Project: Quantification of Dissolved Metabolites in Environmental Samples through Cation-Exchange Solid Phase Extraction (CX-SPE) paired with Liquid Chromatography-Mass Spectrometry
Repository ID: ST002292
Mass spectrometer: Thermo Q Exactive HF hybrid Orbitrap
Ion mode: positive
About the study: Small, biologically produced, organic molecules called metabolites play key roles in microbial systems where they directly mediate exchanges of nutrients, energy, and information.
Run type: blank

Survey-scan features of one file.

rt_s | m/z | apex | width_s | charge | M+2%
589 | 232.062 | 1.8e4 | 21 | - | -
589 | 452.321 | 1.3e4 | 8 | - | -
590 | 384.221 | 2.4e4 | 30 | - | -
590 | 140.118 | 2.2e4 | 40 | - | -
590 | 131.126 | 1.8e4 | 52 | - | -
590 | 104.107 | 1.8e4 | 40 | - | -
590 | 229.072 | 1.7e4 | 10 | - | -
590 | 102.013 | 1.6e4 | 37 | - | -
590 | 371.029 | 1.5e4 | 6 | - | -
590 | 140.107 | 1.3e4 | 11 | - | -
590 | 116.028 | 1.3e4 | 13 | - | -
590 | 227.139 | 1.3e4 | 12 | - | -
591 | 106.053 | 5.0e4 | 10 | - | -
591 | 164.107 | 1.5e4 | 9 | - | -
592 | 539.227 | 6.1e4 | 88 | - | -
592 | 229.199 | 2.1e4 | 42 | - | -
592 | 122.060 | 1.7e4 | 26 | - | -
592 | 152.071 | 1.6e4 | 35 | - | -
592 | 249.124 | 1.5e4 | 7 | - | -
592 | 312.041 | 1.5e4 | 13 | - | -
592 | 117.103 | 1.3e4 | 9 | - | -
593 | 186.222 | 2.0e4 | 14 | - | -
593 | 429.198 | 1.9e4 | 15 | - | -
593 | 158.986 | 1.7e4 | 23 | - | -
593 | 151.062 | 1.6e4 | 9 | - | -
593 | 411.261 | 1.5e4 | 9 | - | -
593 | 108.045 | 1.4e4 | 10 | - | -
593 | 111.081 | 1.3e4 | 14 | - | -
593 | 136.994 | 1.2e4 | 7 | - | -
594 | 133.063 | 2.5e4 | 10 | - | -
594 | 302.305 | 2.0e4 | 8 | - | -
594 | 209.154 | 1.9e4 | 16 | - | -
594 | 153.102 | 1.7e4 | 6 | - | -
595 | 412.390 | 4.9e4 | 6 | - | -
595 | 475.705 | 1.9e4 | 15 | - | -
595 | 88.022 | 1.8e4 | 7 | - | -
595 | 410.375 | 1.5e4 | 7 | - | -
595 | 590.064 | 1.5e4 | 15 | - | -
595 | 244.118 | 1.5e4 | 8 | - | -
596 | 193.002 | 7.0e4 | 182 | - | -
596 | 119.090 | 2.5e4 | 275 | - | -
596 | 89.060 | 1.6e4 | 11 | - | -
596 | 200.968 | 1.5e4 | 8 | - | -
596 | 164.136 | 1.4e4 | 9 | - | -
597 | 166.975 | 6.7e4 | 179 | - | -
597 | 124.041 | 2.6e4 | 20 | - | -
597 | 448.193 | 2.4e4 | 53 | - | -
597 | 164.971 | 2.1e4 | 48 | - | -
597 | 113.060 | 2.0e4 | 11 | - | -
597 | 397.398 | 1.9e4 | 12 | - | -
597 | 162.113 | 1.8e4 | 32 | - | -
597 | 335.158 | 1.8e4 | 15 | - | -
597 | 230.916 | 1.6e4 | 9 | - | -
597 | 194.129 | 1.5e4 | 9 | - | -
597 | 680.480 | 1.5e4 | 8 | - | -
597 | 335.978 | 1.5e4 | 8 | - | -
598 | 194.997 | 3.2e4 | 152 | - | -
598 | 225.073 | 1.9e4 | 7 | - | -
598 | 220.133 | 1.8e4 | 39 | - | -
598 | 425.179 | 1.7e4 | 10 | - | -
598 | 269.035 | 1.7e4 | 14 | - | -
598 | 158.096 | 1.7e4 | 12 | - | -
598 | 115.964 | 1.7e4 | 11 | - | -
598 | 140.143 | 1.6e4 | 9 | - | -
598 | 354.051 | 1.6e4 | 19 | - | -
598 | 371.030 | 1.5e4 | 9 | - | -
598 | 421.173 | 1.4e4 | 13 | - | -
598 | 217.107 | 1.3e4 | 17 | - | -
599 | 209.013 | 3.7e4 | 158 | - | -
599 | 314.018 | 2.7e4 | 73 | - | -
599 | 274.994 | 2.2e4 | 21 | - | -
599 | 133.062 | 1.7e4 | 21 | - | -
599 | 132.056 | 1.7e4 | 7 | - | -
599 | 380.173 | 1.6e4 | 8 | - | -
599 | 540.535 | 1.5e4 | 8 | - | -
599 | 352.260 | 1.5e4 | 21 | - | -
599 | 97.065 | 1.5e4 | 16 | - | -
599 | 149.060 | 1.4e4 | 12 | - | -
600 | 140.057 | 3.1e4 | 141 | - | -
600 | 229.072 | 2.1e4 | 9 | - | -
600 | 445.667 | 1.9e4 | 10 | - | -
600 | 250.178 | 1.9e4 | 8 | - | -
600 | 341.087 | 1.8e4 | 11 | - | -
600 | 515.987 | 1.7e4 | 23 | - | -
600 | 215.088 | 1.7e4 | 12 | - | -
600 | 251.223 | 1.6e4 | 14 | - | -
600 | 166.086 | 1.5e4 | 8 | - | -
600 | 372.961 | 1.4e4 | 8 | - | -
600 | 362.023 | 1.4e4 | 8 | - | -
601 | 399.347 | 2.2e4 | 122 | - | -
601 | 238.144 | 1.9e4 | 16 | - | -
601 | 67.030 | 1.6e4 | 6 | - | -
601 | 198.185 | 1.2e4 | 11 | - | -
603 | 82.014 | 1.6e4 | 26 | - | -
604 | 128.071 | 1.8e4 | 27 | - | -
604 | 159.030 | 1.7e4 | 8 | - | -
604 | 164.107 | 1.5e4 | 4 | - | -
604 | 180.982 | 2.5e4 | 108 | - | -
604 | 475.143 | 1.8e4 | 7 | - | -
604 | 93.034 | 1.6e4 | 6 | - | -
604 | 168.946 | 1.5e4 | 22 | - | -
605 | 469.705 | 2.5e4 | 55 | - | -
605 | 266.173 | 2.1e4 | 69 | - | -
605 | 208.934 | 1.7e4 | 9 | - | -
606 | 430.022 | 2.0e4 | 10 | - | -
606 | 219.047 | 1.9e4 | 31 | - | -
606 | 165.068 | 1.5e4 | 6 | - | -
607 | 207.124 | 9.3e4 | 5 | - | -
607 | 160.108 | 9.1e4 | 4 | - | -
607 | 96.056 | 8.9e4 | 6 | - | -
607 | 153.077 | 8.7e4 | 5 | - | -
607 | 175.098 | 8.7e4 | 7 | - | -
607 | 141.113 | 8.0e4 | 6 | - | -
607 | 123.055 | 7.1e4 | 6 | - | -
607 | 141.066 | 7.0e4 | 7 | - | -
607 | 204.125 | 6.7e4 | 5 | - | -
607 | 108.056 | 6.6e4 | 8 | - | -
607 | 202.109 | 6.5e4 | 5 | - | -
607 | 89.035 | 6.3e4 | 6 | - | -
607 | 205.109 | 5.9e4 | 3 | - | -
607 | 164.082 | 5.6e4 | 5 | - | -
607 | 195.088 | 5.5e4 | 5 | - | -
607 | 176.093 | 5.4e4 | 5 | - | -
607 | 189.114 | 5.3e4 | 6 | - | -
607 | 96.081 | 5.1e4 | 6 | - | -
607 | 161.092 | 4.9e4 | 8 | - | -
607 | 169.097 | 4.9e4 | 9 | - | -
607 | 137.107 | 4.8e4 | 8 | - | -
607 | 137.071 | 4.8e4 | 7 | - | -
607 | 233.114 | 4.6e4 | 4 | - | -
607 | 93.045 | 4.6e4 | 157 | - | -
607 | 76.076 | 4.6e4 | 16 | - | -
607 | 162.103 | 4.6e4 | 5 | - | -
607 | 174.087 | 4.5e4 | 12 | - | -
607 | 239.150 | 4.5e4 | 5 | - | -
607 | 194.129 | 4.3e4 | 7 | - | -
607 | 135.067 | 4.3e4 | 7 | - | -
607 | 121.076 | 4.2e4 | 8 | - | -
607 | 156.991 | 3.7e4 | 205 | - | -
607 | 245.150 | 3.2e4 | 7 | - | -
607 | 68.050 | 3.2e4 | 13 | - | -
607 | 175.108 | 3.1e4 | 37 | - | -
607 | 216.124 | 2.8e4 | 8 | - | -
608 | 144.077 | 8.1e4 | 8 | - | -
608 | 134.071 | 4.8e4 | 12 | - | -
612 | 170.118 | 1.9e4 | 225 | - | -
613 | 153.066 | 1.3e4 | 8 | - | -
614 | 91.095 | 2.1e4 | 93 | - | -
614 | 180.102 | 1.8e4 | 5 | - | -
614 | 318.301 | 1.6e4 | 8 | - | -
615 | 102.013 | 2.1e4 | 16 | - | -
615 | 140.986 | 1.8e4 | 30 | - | -
617 | 335.945 | 1.9e4 | 7 | - | -
617 | 85.051 | 1.5e4 | 11 | - | -
617 | 401.207 | 1.4e4 | 8 | - | -
619 | 106.053 | 4.3e4 | 12 | - | -
619 | 432.238 | 2.5e4 | 27 | - | -
619 | 158.986 | 1.7e4 | 7 | - | -
619 | 148.097 | 1.6e4 | 12 | - | -
619 | 291.068 | 1.5e4 | 10 | - | -
620 | 227.126 | 2.5e4 | 69 | - | -
620 | 98.097 | 2.1e4 | 33 | - | -
620 | 261.121 | 2.0e4 | 65 | - | -
620 | 209.154 | 2.0e4 | 98 | - | -
620 | 67.030 | 1.7e4 | 5 | - | -
620 | 515.988 | 1.5e4 | 14 | - | -
621 | 246.243 | 2.5e4 | 213 | - | -
621 | 136.076 | 1.7e4 | 19 | - | -
621 | 108.081 | 1.6e4 | 14 | - | -
622 | 313.143 | 2.4e4 | 88 | - | -
622 | 131.126 | 2.1e4 | 43 | - | -
623 | 158.081 | 2.1e4 | 72 | - | -
623 | 421.200 | 1.8e4 | 62 | - | -
623 | 122.060 | 1.7e4 | 11 | - | -
623 | 97.065 | 1.6e4 | 11 | - | -
623 | 138.055 | 1.6e4 | 9 | - | -
623 | 217.107 | 1.5e4 | 8 | - | -
623 | 474.144 | 1.4e4 | 11 | - | -
623 | 382.877 | 1.3e4 | 8 | - | -
624 | 135.044 | 1.8e4 | 14 | - | -
624 | 351.938 | 1.4e4 | 7 | - | -
624 | 164.136 | 1.4e4 | 9 | - | -
624 | 161.096 | 1.3e4 | 4 | - | -
625 | 105.045 | 8.9e4 | 19 | - | -
625 | 139.988 | 7.3e4 | 179 | - | -
625 | 127.062 | 2.2e4 | 7 | - | -
625 | 407.050 | 2.0e4 | 21 | - | -
625 | 154.086 | 2.0e4 | 15 | - | -
625 | 422.184 | 1.8e4 | 21 | - | -
625 | 434.039 | 1.7e4 | 9 | - | -
625 | 149.060 | 1.6e4 | 18 | - | -
625 | 70.041 | 1.5e4 | 13 | - | -
625 | 134.118 | 1.4e4 | 9 | - | -
625 | 167.154 | 1.4e4 | 12 | - | -
626 | 207.018 | 8.7e4 | 180 | - | -
626 | 106.053 | 4.8e4 | 5 | - | -
626 | 314.018 | 3.1e4 | 46 | - | -
626 | 141.983 | 2.9e4 | 152 | - | -
626 | 335.158 | 2.3e4 | 38 | - | -
626 | 587.248 | 2.1e4 | 12 | - | -
626 | 246.134 | 2.1e4 | 45 | - | -
626 | 461.139 | 2.0e4 | 16 | - | -
626 | 429.199 | 1.8e4 | 8 | - | -
626 | 232.062 | 1.8e4 | 6 | - | -
626 | 161.092 | 1.7e4 | 5 | - | -
626 | 174.001 | 1.5e4 | 12 | - | -
626 | 205.068 | 1.4e4 | 14 | - | -
626 | 251.223 | 1.4e4 | 17 | - | -
626 | 397.398 | 1.3e4 | 11 | - | -
626 | 180.102 | 1.3e4 | 11 | - | -
627 | 133.062 | 2.1e4 | 13 | - | -
627 | 397.974 | 1.9e4 | 153 | - | -
627 | 424.186 | 1.8e4 | 8 | - | -
627 | 353.207 | 1.7e4 | 10 | - | -
627 | 335.979 | 1.7e4 | 8 | - | -
627 | 229.072 | 1.6e4 | 21 | - | -
627 | 109.102 | 1.5e4 | 29 | - | -
627 | 166.086 | 1.5e4 | 7 | - | -
627 | 164.971 | 2.3e4 | 96 | - | -
627 | 158.986 | 1.5e4 | 9 | - | -
628 | 448.193 | 2.5e4 | 54 | - | -
628 | 340.123 | 2.1e4 | 17 | - | -
628 | 341.087 | 1.8e4 | 9 | - | -
628 | 158.097 | 1.7e4 | 11 | - | -
628 | 152.071 | 1.7e4 | 11 | - | -
628 | 150.113 | 1.5e4 | 10 | - | -
629 | 545.999 | 1.8e4 | 49 | - | -
629 | 370.982 | 1.6e4 | 18 | - | -
629 | 157.108 | 1.3e4 | 6 | - | -
630 | 176.092 | 1.9e4 | 14 | - | -
630 | 93.034 | 1.8e4 | 150 | - | -
630 | 77.039 | 1.7e4 | 94 | - | -
630 | 101.035 | 1.5e4 | 15 | - | -
631 | 430.023 | 2.1e4 | 26 | - | -
631 | 663.968 | 1.6e4 | 12 | - | -
632 | 148.112 | 1.8e4 | 17 | - | -
632 | 86.072 | 1.7e4 | 11 | - | -
634 | 213.094 | 8.0e4 | 7 | - | -
634 | 180.045 | 1.3e4 | 5 | - | -
634 | 252.137 | 1.3e4 | 7 | - | -
634 | 227.183 | 1.3e4 | 7 | - | -
635 | 447.692 | 5.5e4 | 40 | - | -
635 | 143.154 | 2.7e4 | 45 | - | -
635 | 475.705 | 2.2e4 | 35 | - | -
635 | 466.990 | 1.6e4 | 9 | - | -
635 | 164.118 | 1.4e4 | 12 | - | -
635 | 122.060 | 1.4e4 | 23 | - | -
636 | 106.053 | 4.9e4 | 48 | - | -
636 | 469.705 | 2.8e4 | 41 | - | -
636 | 133.064 | 2.5e4 | 18 | - | -
636 | 161.092 | 2.2e4 | 20 | - | -
636 | 302.305 | 1.8e4 | 34 | - | -
636 | 169.002 | 1.8e4 | 40 | - | -
636 | 159.113 | 1.8e4 | 16 | - | -
636 | 68.050 | 1.6e4 | 10 | - | -
636 | 114.055 | 1.5e4 | 11 | - | -
638 | 167.154 | 1.7e4 | 9 | - | -
638 | 61.042 | 1.3e4 | 5 | - | -
639 | 130.134 | 1.9e4 | 15 | - | -
639 | 157.134 | 1.5e4 | 25 | - | -
639 | 97.065 | 1.5e4 | 19 | - | -
640 | 90.055 | 4.7e4 | 97 | - | -
640 | 371.092 | 2.0e4 | 65 | - | -
640 | 134.118 | 1.4e4 | 7 | - | -
641 | 127.062 | 2.1e4 | 26 | - | -
641 | 374.904 | 1.7e4 | 31 | - | -
641 | 172.108 | 1.6e4 | 12 | - | -
641 | 164.093 | 1.6e4 | 4 | - | -
641 | 123.067 | 1.6e4 | 6 | - | -
641 | 150.128 | 1.6e4 | 15 | - | -
641 | 88.059 | 1.3e4 | 11 | - | -
642 | 105.045 | 8.0e4 | 13 | - | -
642 | 183.124 | 2.3e4 | 24 | - | -
642 | 160.108 | 2.2e4 | 24 | - | -
642 | 88.022 | 1.9e4 | 34 | - | -
642 | 150.113 | 1.8e4 | 53 | - | -
642 | 132.077 | 1.5e4 | 15 | - | -
642 | 127.098 | 1.5e4 | 11 | - | -
642 | 217.107 | 1.5e4 | 23 | - | -
642 | 515.988 | 1.4e4 | 20 | - | -
642 | 204.124 | 1.4e4 | 6 | - | -
642 | 164.107 | 1.4e4 | 12 | - | -
642 | 186.953 | 1.4e4 | 11 | - | -
642 | 115.095 | 1.3e4 | 7 | - | -
643 | 102.013 | 1.4e4 | 11 | - | -
645 | 200.968 | 1.5e4 | 13 | - | -
645 | 194.129 | 1.3e4 | 11 | - | -
647 | 466.991 | 1.6e4 | 5 | - | -
647 | 98.985 | 1.5e4 | 41 | - | -
648 | 112.040 | 2.0e4 | 91 | - | -
648 | 130.134 | 1.6e4 | 9 | - | -
648 | 229.199 | 1.6e4 | 53 | - | -
648 | 185.165 | 1.6e4 | 13 | - | -
648 | 232.062 | 1.5e4 | 15 | - | -
648 | 108.081 | 1.4e4 | 7 | - | -
649 | 102.075 | 2.2e4 | 32 | - | -
649 | 291.069 | 2.1e4 | 23 | - | -
649 | 407.050 | 1.5e4 | 11 | - | -
649 | 185.129 | 1.4e4 | 16 | - | -
650 | 102.128 | 5.9e4 | 38 | - | -
650 | 266.173 | 2.6e4 | 111 | - | -
650 | 135.055 | 1.9e4 | 37 | - | -
650 | 430.023 | 1.7e4 | 25 | - | -
650 | 251.223 | 1.5e4 | 21 | - | -
650 | 536.165 | 1.3e4 | 12 | - | -
650 | 338.870 | 1.3e4 | 18 | - | -
650 | 202.180 | 1.8e4 | 39 | - | -
650 | 114.055 | 1.5e4 | 8 | - | -
650 | 240.918 | 1.3e4 | 7 | - | -
651 | 141.077 | 2.3e4 | 4 | - | -
651 | 115.964 | 1.9e4 | 135 | - | -
651 | 158.093 | 1.8e4 | 12 | - | -
651 | 167.129 | 1.5e4 | 13 | - | -
651 | 195.088 | 1.5e4 | 5 | - | -
651 | 159.113 | 1.5e4 | 11 | - | -
651 | 335.945 | 1.4e4 | 23 | - | -
651 | 86.072 | 1.3e4 | 24 | - | -
651 | 193.109 | 1.3e4 | 9 | - | -
652 | 63.064 | 1.3e4 | 9 | - | -
653 | 106.050 | 3.1e4 | 15 | - | -
653 | 140.034 | 3.1e4 | 107 | - | -
653 | 384.222 | 2.6e4 | 45 | - | -
653 | 198.149 | 1.9e4 | 679 | - | -
653 | 128.071 | 1.5e4 | 11 | - | -
653 | 176.092 | 1.4e4 | 15 | - | -
654 | 252.144 | 7.2e4 | 92 | - | -
654 | 353.207 | 1.5e4 | 20 | - | -
656 | 185.165 | 1.5e4 | 21 | - | -
656 | 466.991 | 1.3e4 | 20 | - | -
657 | 105.045 | 8.1e4 | 16 | - | -
657 | 133.063 | 2.3e4 | 17 | - | -
657 | 186.222 | 1.3e4 | 5 | - | -
658 | 174.001 | 1.9e4 | 61 | - | -
658 | 222.113 | 1.7e4 | 24 | - | -
658 | 335.158 | 1.6e4 | 15 | - | -
658 | 304.248 | 1.3e4 | 10 | - | -
659 | 396.916 | 1.6e4 | 40 | - | -
659 | 181.170 | 1.3e4 | 22 | - | -
660 | 370.982 | 1.9e4 | 30 | - | -
660 | 167.154 | 1.7e4 | 112 | - | -
660 | 131.126 | 1.6e4 | 19 | - | -
660 | 186.953 | 1.5e4 | 9 | - | -
660 | 413.266 | 1.4e4 | 5 | - | -
660 | 422.184 | 1.4e4 | 19 | - | -
660 | 150.128 | 1.3e4 | 17 | - | -
660 | 378.901 | 1.3e4 | 11 | - | -
660 | 170.096 | 1.3e4 | 17 | - | -
661 | 311.945 | 2.5e4 | 72 | - | -
661 | 250.178 | 2.1e4 | 102 | - | -
661 | 135.044 | 1.4e4 | 8 | - | -
661 | 217.107 | 1.3e4 | 11 | - | -
661 | 111.075 | 1.2e4 | 10 | - | -
662 | 115.095 | 1.6e4 | 12 | - | -
662 | 148.112 | 1.4e4 | 16 | - | -
664 | 133.063 | 2.4e4 | 13 | - | -
665 | 369.101 | 1.9e4 | 24 | - | -
665 | 158.986 | 1.8e4 | 87 | - | -
666 | 213.094 | 4.5e4 | 9 | - | -
666 | 180.160 | 1.9e4 | 433 | - | -
666 | 412.993 | 1.8e4 | 19 | - | -
666 | 88.022 | 1.6e4 | 18 | - | -
666 | 180.102 | 1.5e4 | 53 | - | -
666 | 149.060 | 1.4e4 | 26 | - | -
667 | 352.058 | 4.4e4 | 13 | - | -
667 | 453.015 | 4.2e4 | 21 | - | -
667 | 564.144 | 2.6e4 | 13 | - | -
667 | 608.107 | 2.2e4 | 11 | - | -
667 | 162.103 | 1.9e4 | 68 | - | -
667 | 586.125 | 1.7e4 | 10 | - | -
667 | 302.305 | 1.5e4 | 21 | - | -
667 | 116.028 | 1.3e4 | 9 | - | -
667 | 360.324 | 1.3e4 | 5 | - | -
668 | 397.020 | 7.7e4 | 14 | - | -
668 | 109.102 | 1.6e4 | 27 | - | -
669 | 105.045 | 7.4e4 | 4 | - | -
669 | 431.033 | 5.2e4 | 14 | - | -
669 | 419.001 | 2.3e4 | 13 | - | -
669 | 407.050 | 1.8e4 | 118 | - | -
669 | 338.870 | 1.7e4 | 23 | - | -
669 | 315.301 | 1.7e4 | 48 | - | -
669 | 140.143 | 1.5e4 | 11 | - | -
669 | 196.082 | 1.4e4 | 7 | - | -
669 | 68.050 | 1.4e4 | 24 | - | -
670 | 201.037 | 2.1e4 | 7 | - | -
670 | 722.510 | 2.0e4 | 115 | - | -
670 | 148.097 | 1.7e4 | 95 | - | -
670 | 122.060 | 1.4e4 | 16 | - | -
671 | 141.047 | 5.7e4 | 46 | - | -
672 | 105.045 | 7.4e4 | 7 | - | -
672 | 474.997 | 3.1e4 | 13 | - | -
672 | 136.994 | 1.4e4 | 13 | - | -
673 | 156.102 | 1.3e4 | 25 | - | -
673 | 98.985 | 1.2e4 | 7 | - | -
676 | 99.092 | 9.2e4 | 5 | - | -
676 | 154.098 | 8.8e4 | 5 | - | -
676 | 142.098 | 8.4e4 | 5 | - | -
676 | 131.082 | 8.3e4 | 6 | - | -
676 | 169.108 | 7.8e4 | 6 | - | -
676 | 128.118 | 7.6e4 | 3 | - | -
676 | 116.082 | 7.6e4 | 5 | - | -
